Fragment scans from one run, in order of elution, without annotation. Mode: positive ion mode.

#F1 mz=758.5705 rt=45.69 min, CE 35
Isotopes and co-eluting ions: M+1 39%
strong (>30%): 324.900 478.556 496.438 502.429 573.666
medium (5-30%): 281.093 283.164 412.335 422.251 469.821 480.346 501.732 520.313 572.708 575.575 596.485 708.472 722.912 730.298 739.107 740.277
weak (<5%): 741.526

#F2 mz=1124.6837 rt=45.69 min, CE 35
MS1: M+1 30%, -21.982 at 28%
strong (>30%): 1066.593 1106.538
medium (5-30%): 995.588 1065.720
weak (<5%): 864.570 994.584 1038.673 1067.608 1096.653

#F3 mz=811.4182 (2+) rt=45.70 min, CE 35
strong (>30%): 680.186 736.919
medium (5-30%): 666.203 680.920 722.729 788.317 789.027 793.749 1066.604 1164.461 1165.516 1222.537
weak (<5%): 667.000 723.336 727.711 728.624 737.982 802.108 995.597 1065.555 1166.624 1221.472

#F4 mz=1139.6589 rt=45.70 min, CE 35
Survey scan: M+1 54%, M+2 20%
strong (>30%): 1081.543 1121.591
weak (<5%): 1010.624 1053.505 1082.560 1111.635

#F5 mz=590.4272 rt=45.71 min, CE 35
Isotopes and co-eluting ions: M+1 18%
strong (>30%): 573.201
medium (5-30%): 291.307 447.219
weak (<5%): 335.177 379.037 529.287

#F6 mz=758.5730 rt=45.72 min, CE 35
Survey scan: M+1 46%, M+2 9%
strong (>30%): 478.333 496.320 502.343 573.485 575.423
medium (5-30%): 307.108 319.033 326.284 442.335 469.958 479.345 617.274 641.267 649.180 741.936
weak (<5%): 253.125

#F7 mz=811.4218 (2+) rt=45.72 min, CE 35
strong (>30%): 680.457 736.937
medium (5-30%): 666.251 679.797 722.938 728.082 788.352 789.061 793.574 1066.546 1164.469 1165.479 1222.567
weak (<5%): 667.032 681.381 737.868 994.461 995.508 1065.493 1166.505 1221.590 1223.459

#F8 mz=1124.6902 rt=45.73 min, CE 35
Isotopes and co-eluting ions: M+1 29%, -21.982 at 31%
strong (>30%): 1065.550 1066.591
medium (5-30%): 995.589 1105.598 1106.614
weak (<5%): 994.537 1038.582 1067.598 1096.675

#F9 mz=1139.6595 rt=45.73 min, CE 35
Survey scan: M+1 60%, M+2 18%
strong (>30%): 1081.563 1121.587
medium (5-30%): 1010.474
weak (<5%): 1053.677 1082.582 1111.585

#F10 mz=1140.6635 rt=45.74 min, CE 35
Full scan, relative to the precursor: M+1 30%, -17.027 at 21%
strong (>30%): 1081.741 1082.641 1122.604
medium (5-30%): 1121.792
weak (<5%): 1011.588 1054.678 1083.651 1112.539

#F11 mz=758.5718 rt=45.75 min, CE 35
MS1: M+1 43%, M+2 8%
strong (>30%): 496.391 502.459 573.337
medium (5-30%): 341.229 403.158 422.264 469.217 478.537 574.092 575.419 617.322 629.448 660.532 727.498 741.077
weak (<5%): 224.995 267.223 327.243 425.229 483.364 500.558

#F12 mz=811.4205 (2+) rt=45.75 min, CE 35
strong (>30%): 680.243 736.937
medium (5-30%): 666.568 681.005 723.054 737.898 788.514 794.070 1066.403 1164.468 1165.487
weak (<5%): 665.928 727.774 728.468 793.418 802.200 995.521 1065.373 1166.491 1221.568 1222.479 1223.578

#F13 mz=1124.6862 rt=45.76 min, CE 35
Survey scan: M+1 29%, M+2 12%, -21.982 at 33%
strong (>30%): 1066.615
medium (5-30%): 995.656 1065.579 1106.595
weak (<5%): 994.701 1038.683 1067.623 1096.774 1105.654

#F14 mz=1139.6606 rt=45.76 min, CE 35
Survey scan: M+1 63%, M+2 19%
strong (>30%): 1081.564 1121.612
weak (<5%): 1010.655 1053.530 1082.688 1111.597

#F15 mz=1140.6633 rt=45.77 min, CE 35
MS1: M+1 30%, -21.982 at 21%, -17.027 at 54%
strong (>30%): 1081.561 1082.584 1122.641
medium (5-30%): 1121.754
weak (<5%): 1011.504 1054.598 1112.589

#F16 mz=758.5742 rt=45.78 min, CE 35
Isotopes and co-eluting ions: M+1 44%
strong (>30%): 496.440 502.385 520.209
medium (5-30%): 398.763 462.787 478.152 479.261 573.405 575.533 695.459
weak (<5%): 617.573

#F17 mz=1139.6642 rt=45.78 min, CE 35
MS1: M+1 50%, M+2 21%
strong (>30%): 1081.533 1121.541
weak (<5%): 1010.536 1082.508 1111.599

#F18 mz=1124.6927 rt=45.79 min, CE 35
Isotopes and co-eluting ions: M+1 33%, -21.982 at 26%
strong (>30%): 1065.670 1066.620
medium (5-30%): 995.641 1105.636 1106.599
weak (<5%): 994.671 1038.602 1067.672 1095.637 1096.603

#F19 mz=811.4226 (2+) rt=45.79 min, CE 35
strong (>30%): 680.478 736.763 737.484
medium (5-30%): 666.408 679.824 722.813 723.663 788.495 793.708 995.421 1066.549 1164.563 1165.576 1166.516 1222.605
weak (<5%): 665.720 681.448 728.037 794.579 1065.386 1221.824 1223.541

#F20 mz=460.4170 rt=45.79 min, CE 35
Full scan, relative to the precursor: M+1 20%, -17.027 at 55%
strong (>30%): 287.273 323.242 325.392 379.038 397.481 425.370 441.818 442.682 443.310 446.515 451.475
medium (5-30%): 219.230 238.864 240.268 321.273 331.180 334.360 383.106 389.465 414.234 415.416 429.467

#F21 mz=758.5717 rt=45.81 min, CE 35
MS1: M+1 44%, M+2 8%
strong (>30%): 502.483 573.319 617.400
medium (5-30%): 298.883 382.182 442.974 478.515 496.513 519.197 575.484 722.562 733.633
weak (<5%): 281.223 333.109 433.342 464.308 469.185 475.162 498.594

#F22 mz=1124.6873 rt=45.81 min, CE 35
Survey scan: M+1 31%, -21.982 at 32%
strong (>30%): 1065.723 1066.640
medium (5-30%): 995.548 1105.640 1106.637
weak (<5%): 864.620 994.618 1038.573 1067.708 1096.636

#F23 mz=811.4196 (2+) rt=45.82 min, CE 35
strong (>30%): 680.295 736.795 737.480
medium (5-30%): 666.144 681.061 722.790 723.530 728.223 788.498 793.640 1066.451 1164.472 1165.527 1166.485 1222.510
weak (<5%): 666.962 801.986 994.538 995.525 1065.390 1221.542 1223.303

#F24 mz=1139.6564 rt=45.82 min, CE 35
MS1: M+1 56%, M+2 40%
strong (>30%): 1081.539 1121.612
weak (<5%): 1010.451 1053.550

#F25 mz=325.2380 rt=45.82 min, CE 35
strong (>30%): 293.368 307.285
medium (5-30%): 269.283
weak (<5%): 275.248

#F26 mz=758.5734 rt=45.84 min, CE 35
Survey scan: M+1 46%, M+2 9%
strong (>30%): 281.257 478.660 496.171 502.435 520.372 573.507 616.129 675.558
medium (5-30%): 349.261 399.420 477.471 479.397 501.480 503.045 575.377 697.297 722.324 740.362
weak (<5%): 617.736

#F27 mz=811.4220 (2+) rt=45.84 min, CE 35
strong (>30%): 680.472 736.913
medium (5-30%): 666.237 679.805 722.790 788.323 789.067 793.627 1066.548 1164.652 1165.563 1222.536
weak (<5%): 308.281 666.999 723.587 728.124 737.924 794.488 995.358 1065.468 1166.537 1221.581

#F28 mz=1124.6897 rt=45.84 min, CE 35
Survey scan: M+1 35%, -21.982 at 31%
strong (>30%): 1065.680 1066.644
medium (5-30%): 994.566 995.593 1105.656 1106.610
weak (<5%): 863.450 864.470 1037.642 1038.592 1095.658 1096.620

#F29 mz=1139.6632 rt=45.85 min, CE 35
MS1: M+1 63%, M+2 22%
strong (>30%): 1081.558 1121.587
weak (<5%): 1010.529 1053.545 1082.469 1111.555

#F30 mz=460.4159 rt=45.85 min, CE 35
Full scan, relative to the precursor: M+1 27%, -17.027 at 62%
strong (>30%): 184.121 190.947 317.011 332.216 379.279 393.355 397.449 430.650 433.298 441.974 443.291 451.197 453.408
medium (5-30%): 177.085 233.155 327.372 338.315 345.300 346.912 413.302 426.801 429.480

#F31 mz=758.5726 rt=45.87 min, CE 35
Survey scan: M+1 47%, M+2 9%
strong (>30%): 496.419 502.370 511.141 573.420
medium (5-30%): 264.812 281.273 340.921 442.369 455.295 478.474 575.618 617.177 726.121 736.232
weak (<5%): 362.995 398.834 414.780 421.516 476.399 480.561 547.078 742.694

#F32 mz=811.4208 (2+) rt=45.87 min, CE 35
strong (>30%): 680.247 737.091
medium (5-30%): 666.280 667.004 680.987 723.044 736.384 788.390 789.030 793.703 1066.497 1164.594 1165.529 1166.501 1222.616
weak (<5%): 728.465 794.513 994.454 995.515 1065.500 1067.466 1223.591

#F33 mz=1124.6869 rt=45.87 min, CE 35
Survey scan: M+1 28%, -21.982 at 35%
strong (>30%): 1066.586
medium (5-30%): 995.662 1065.584 1105.766 1106.573
weak (<5%): 994.715 1038.653 1067.582 1096.598

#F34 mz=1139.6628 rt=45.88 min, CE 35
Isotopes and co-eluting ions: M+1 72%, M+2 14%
strong (>30%): 1081.544 1121.573
weak (<5%): 1010.567 1053.607 1082.596 1111.575

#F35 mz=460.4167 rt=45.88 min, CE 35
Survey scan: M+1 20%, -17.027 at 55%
strong (>30%): 332.290 369.739 425.250 442.541 443.388 451.489
medium (5-30%): 177.127 191.170 231.196 317.310 319.223 323.201 336.996 338.244 348.362 371.203 379.100 388.192 403.207 416.439 432.493 438.444

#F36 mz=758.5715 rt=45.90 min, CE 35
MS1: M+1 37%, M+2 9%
strong (>30%): 443.372 478.374 502.379 573.391
medium (5-30%): 431.329 456.479 479.048 496.375 520.363 575.604 605.579 617.542 649.929 673.485 683.542 728.376 740.622
weak (<5%): 550.866 615.485 697.625

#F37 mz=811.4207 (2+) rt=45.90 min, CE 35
strong (>30%): 680.609 736.794 737.469
medium (5-30%): 666.589 679.993 723.061 788.532 793.741 1065.437 1066.435 1164.543 1165.543 1166.519 1222.519
weak (<5%): 665.960 681.458 727.740 728.486 802.178 994.456 995.453 1221.481

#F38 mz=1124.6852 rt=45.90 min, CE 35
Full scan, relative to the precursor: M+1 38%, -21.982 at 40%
strong (>30%): 1065.711 1066.621
medium (5-30%): 995.594 1105.576 1106.583
weak (<5%): 994.546 1038.549 1067.597 1096.534

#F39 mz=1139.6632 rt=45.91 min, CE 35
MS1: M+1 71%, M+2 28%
strong (>30%): 1081.535 1121.582
weak (<5%): 1010.536 1053.588 1082.603 1111.603

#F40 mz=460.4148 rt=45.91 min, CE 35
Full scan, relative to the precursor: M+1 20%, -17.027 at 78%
strong (>30%): 442.171 443.204 451.359
medium (5-30%): 149.045 181.025 221.948 241.143 248.187 267.211 273.026 281.221 319.128 327.294 333.099 338.354 347.735 378.757 390.834 404.921 414.116 418.300 445.689

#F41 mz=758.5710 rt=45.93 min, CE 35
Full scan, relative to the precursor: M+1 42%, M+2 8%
strong (>30%): 478.484 496.406 502.516 520.612 573.410
medium (5-30%): 263.051 281.099 326.277 335.299 500.287 575.571 618.563 646.197 660.556 730.009 735.203 740.379 741.492 749.983
weak (<5%): 221.169 283.152 726.062

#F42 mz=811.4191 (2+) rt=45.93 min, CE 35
strong (>30%): 680.359 736.928
medium (5-30%): 666.206 722.907 788.540 793.596 1066.483 1164.538 1165.531 1222.501
weak (<5%): 666.878 681.403 728.431 737.935 794.469 802.205 995.441 1065.396 1166.479 1221.477 1359.595

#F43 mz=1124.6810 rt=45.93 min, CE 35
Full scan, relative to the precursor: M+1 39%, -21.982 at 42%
strong (>30%): 1066.648
medium (5-30%): 995.587 1065.813 1106.610
weak (<5%): 864.556 1038.665 1062.822 1067.672 1096.657 1105.758

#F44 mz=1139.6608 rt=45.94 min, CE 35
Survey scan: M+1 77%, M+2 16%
strong (>30%): 1081.591 1121.575
weak (<5%): 1010.479 1053.572 1082.576 1111.567

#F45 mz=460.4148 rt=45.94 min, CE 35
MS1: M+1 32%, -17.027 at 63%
strong (>30%): 176.226 315.754 425.292 440.286 442.430 443.401
medium (5-30%): 137.949 207.140 213.117 267.180 296.090 310.717 338.331 356.234 359.339 363.161 371.173 378.749 400.197 413.015 416.320 437.288

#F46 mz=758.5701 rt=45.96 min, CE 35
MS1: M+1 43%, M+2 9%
strong (>30%): 280.892 478.331 496.381 502.442 573.534
medium (5-30%): 335.210 341.220 419.170 500.176 501.310 504.436 532.254 581.771 619.884 626.546 646.424 657.426 660.682 698.129 735.953 741.272

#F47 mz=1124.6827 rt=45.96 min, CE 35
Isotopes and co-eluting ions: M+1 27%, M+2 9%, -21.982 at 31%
strong (>30%): 1065.726 1066.623
medium (5-30%): 995.597 1105.661 1106.632
weak (<5%): 864.449 994.567 1038.597 1067.656 1096.635

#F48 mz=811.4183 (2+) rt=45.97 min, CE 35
strong (>30%): 680.201 736.768 737.490
medium (5-30%): 666.258 667.070 680.935 722.949 728.078 788.531 793.671 1066.503 1164.527 1165.578 1166.570 1222.522
weak (<5%): 802.064 994.490 995.516 1065.482 1067.644 1221.534 1223.656

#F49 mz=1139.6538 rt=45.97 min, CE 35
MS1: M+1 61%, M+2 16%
strong (>30%): 1081.582 1121.586
weak (<5%): 1010.504 1053.555 1082.547 1111.593

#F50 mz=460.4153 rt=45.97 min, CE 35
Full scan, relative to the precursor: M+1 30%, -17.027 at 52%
strong (>30%): 267.179 325.389 442.455
medium (5-30%): 243.153 257.188 268.277 287.173 292.154 310.096 337.371 340.264 344.357 353.716 369.831 393.067 395.169 397.233 425.503 438.843 443.300 444.973 451.366

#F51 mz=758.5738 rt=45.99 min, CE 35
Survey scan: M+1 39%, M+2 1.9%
strong (>30%): 496.328 502.544 573.365 616.950
medium (5-30%): 340.992 400.189 429.110 478.575 497.518 500.265 575.477 739.953
weak (<5%): 317.212 348.027 471.961 519.500 599.198 617.690 659.981 712.287 715.337

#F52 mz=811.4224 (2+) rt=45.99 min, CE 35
strong (>30%): 680.242 736.725 737.544
medium (5-30%): 665.864 666.506 680.975 722.792 727.992 788.544 793.364 794.087 1066.427 1164.585 1165.554 1166.535 1222.520
weak (<5%): 723.633 802.157 994.472 995.476 1221.548 1223.638

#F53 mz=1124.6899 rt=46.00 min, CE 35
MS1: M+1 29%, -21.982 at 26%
strong (>30%): 1065.750 1066.626
medium (5-30%): 995.592 1105.697 1106.612
weak (<5%): 994.755 1038.666 1067.662 1096.573

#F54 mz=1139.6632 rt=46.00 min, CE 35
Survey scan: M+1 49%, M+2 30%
strong (>30%): 1081.547 1121.607
weak (<5%): 1010.598 1053.472 1082.651 1111.602

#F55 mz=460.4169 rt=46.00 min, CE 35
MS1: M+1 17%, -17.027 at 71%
strong (>30%): 138.076 267.082 295.949 328.261 379.062 425.335 428.849 443.364
medium (5-30%): 228.030 229.200 231.166 269.164 331.119 341.171 353.345 378.132 386.079 397.441 416.207 444.937 447.215 451.303

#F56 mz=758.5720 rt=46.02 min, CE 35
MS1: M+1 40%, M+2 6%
strong (>30%): 496.487 502.444 573.585 617.321
medium (5-30%): 281.335 376.212 421.886 479.335 495.336 561.315 572.974 576.034 604.368 660.553 665.842 728.800
weak (<5%): 740.764

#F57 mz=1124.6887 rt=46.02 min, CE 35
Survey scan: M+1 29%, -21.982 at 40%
strong (>30%): 1066.583
medium (5-30%): 995.572 1065.553 1105.706 1106.589
weak (<5%): 994.552 1038.675 1067.646 1096.681

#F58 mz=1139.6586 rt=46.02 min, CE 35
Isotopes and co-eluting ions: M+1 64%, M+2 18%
strong (>30%): 1081.522 1121.557
weak (<5%): 1010.494 1053.578 1082.626 1111.656

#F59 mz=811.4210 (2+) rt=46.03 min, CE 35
strong (>30%): 680.281 736.927
medium (5-30%): 666.447 680.883 722.949 738.006 788.529 793.767 1066.509 1164.503 1165.568 1222.581
weak (<5%): 308.278 681.597 728.032 801.915 994.373 995.468 1065.475 1166.563 1221.542 1223.579

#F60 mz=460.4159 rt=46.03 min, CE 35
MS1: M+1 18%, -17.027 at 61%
strong (>30%): 267.209 268.188 328.215 425.508 442.215 443.158 451.764
medium (5-30%): 137.973 191.098 261.023 269.068 325.268 327.281 345.201 356.316 378.847 396.278 411.433 427.137 429.370 433.387 451.070

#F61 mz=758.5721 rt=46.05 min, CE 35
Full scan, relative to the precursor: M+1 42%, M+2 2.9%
strong (>30%): 478.185 496.407 502.351 573.508
medium (5-30%): 249.168 280.967 293.223 327.245 340.986 355.329 497.459 519.546 575.442 579.135 610.469 616.797 660.570 711.954 737.131
weak (<5%): 414.169 504.703 599.675

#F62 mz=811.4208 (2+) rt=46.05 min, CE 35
strong (>30%): 680.293 736.913
medium (5-30%): 666.515 681.015 722.927 737.907 788.390 789.126 793.600 1066.525 1164.592 1165.590 1166.579 1222.525 1223.477
weak (<5%): 308.219 665.862 728.396 802.140 995.527 1065.427 1221.624

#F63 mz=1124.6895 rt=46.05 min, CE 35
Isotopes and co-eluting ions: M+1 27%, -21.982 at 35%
strong (>30%): 1066.629
medium (5-30%): 995.520 1038.484 1065.826 1067.560 1105.890 1106.634
weak (<5%): 1096.732

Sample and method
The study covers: Solanum lycopersicum, Solanum peruvianum, Solanum pennellii, Solanum galapagense
Instrument: LTQ-FT (Thermo Fisher Scientific)
Sample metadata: organism: Solanum peruvianum; tissue: fruit; cultivar: LA3858
Data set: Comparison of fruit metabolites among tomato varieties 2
